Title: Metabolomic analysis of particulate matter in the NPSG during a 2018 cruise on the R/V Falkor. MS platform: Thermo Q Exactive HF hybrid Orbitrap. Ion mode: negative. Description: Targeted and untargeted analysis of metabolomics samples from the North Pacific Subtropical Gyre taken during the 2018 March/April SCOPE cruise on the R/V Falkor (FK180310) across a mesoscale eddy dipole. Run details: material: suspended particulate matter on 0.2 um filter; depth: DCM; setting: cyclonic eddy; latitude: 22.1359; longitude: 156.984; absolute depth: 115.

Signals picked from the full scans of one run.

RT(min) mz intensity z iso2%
13.97 198.078 2.2e5 - -
13.97 94.913 2.1e5 - -
13.97 187.062 2.1e5 - -
13.97 150.030 2.1e5 - -
13.97 191.056 1.9e5 - -
13.97 172.062 1.9e5 - -
13.97 216.089 1.9e5 - -
13.97 202.073 1.8e5 - -
13.97 116.024 1.8e5 - -
13.97 190.073 1.7e5 - -
13.97 140.046 1.7e5 - -
13.97 111.019 1.6e5 - -
13.97 100.039 1.5e5 - -
13.97 164.046 1.4e5 - -
13.97 108.056 1.3e5 - -
13.97 113.035 1.2e5 - -
13.99 118.040 4.2e5 - -
13.99 133.051 3.7e5 - -
13.99 173.045 3.0e5 - -
13.99 161.081 2.1e5 - -
13.99 134.960 9.3e4 - -
14.00 88.987 3.5e5 - -
14.00 61.027 2.4e5 - -
14.00 92.959 1.7e5 - -
14.00 173.082 1.5e5 - -
14.00 117.055 1.2e5 - -
14.00 225.089 1.1e5 - -
14.02 348.870 1.7e5 - -
14.02 185.154 1.0e5 - -
14.03 80.011 4.6e5 - -
14.03 120.937 3.6e5 - -
14.03 97.065 1.2e5 - -
14.03 138.019 8.4e4 - -
14.05 60.974 1.8e5 - -
14.06 227.364 1.7e5 - -
14.06 60.974 1.5e5 - -
14.08 173.009 8.7e4 - -
14.12 61.001 6.6e5 - -
14.16 143.107 2.3e5 - -
14.17 219.087 1.1e5 - -
14.17 184.007 1.1e5 - -
14.17 194.906 8.8e4 - -
14.19 60.957 1.4e5 - -
14.19 175.024 1.1e5 - -
14.19 210.972 9.7e4 - -
14.20 60.870 5.9e5 - -
14.20 259.119 1.6e5 - -
14.20 191.056 8.9e4 - -
14.22 61.017 4.8e5 - -
14.22 61.009 1.9e5 - -
14.22 217.108 1.1e5 - -
14.23 131.035 5.2e5 - -
14.23 89.013 1.2e5 - -
14.23 172.062 1.1e5 - -
14.23 87.019 1.0e5 - -
14.25 114.935 2.9e5 - -
14.25 155.999 7.3e4 - -
14.28 128.967 1.8e5 - -
14.28 135.944 1.6e5 - -
14.28 158.008 1.5e5 - -
14.28 116.024 1.0e5 - -
14.28 245.103 8.2e4 - -
14.29 116.019 8.8e4 - -
14.31 202.073 1.6e5 - -
14.34 157.086 9.6e4 - -
14.36 60.957 2.0e5 - -
14.37 118.941 4.0e5 - -
14.37 76.969 2.7e5 - -
14.39 72.008 9.2e4 - -
14.40 60.967 4.2e5 - -
14.40 194.930 2.1e5 - -
14.40 194.905 1.4e5 - -
14.42 118.040 4.6e5 - -
14.42 284.268 1.4e5 - -
14.42 273.135 1.3e5 - -
14.42 61.004 1.1e5 - -
14.42 135.055 9.8e4 - -
14.42 185.154 8.3e4 - -
14.43 60.974 1.8e5 - -
14.46 122.035 5.3e5 - -
14.46 66.009 4.0e5 - -
14.46 198.078 2.6e5 - -
14.46 146.071 1.8e5 - -
14.46 116.024 1.7e5 - -
14.46 166.062 1.5e5 - -
14.46 152.046 1.1e5 - -
14.46 87.019 1.0e5 - -
14.48 105.935 1.0e5 - -
14.48 134.960 9.8e4 - -
14.49 111.019 1.2e5 - -
14.49 84.019 8.8e4 - -
14.49 111.044 8.5e4 - -
14.49 231.087 8.0e4 - -
14.51 60.967 6.0e5 - -
14.51 61.017 5.5e5 - -
14.51 125.899 1.7e5 - -
14.51 61.009 1.5e5 - -
14.51 61.037 1.2e5 - -
14.53 127.039 2.4e5 - -
14.53 138.030 8.6e4 - -
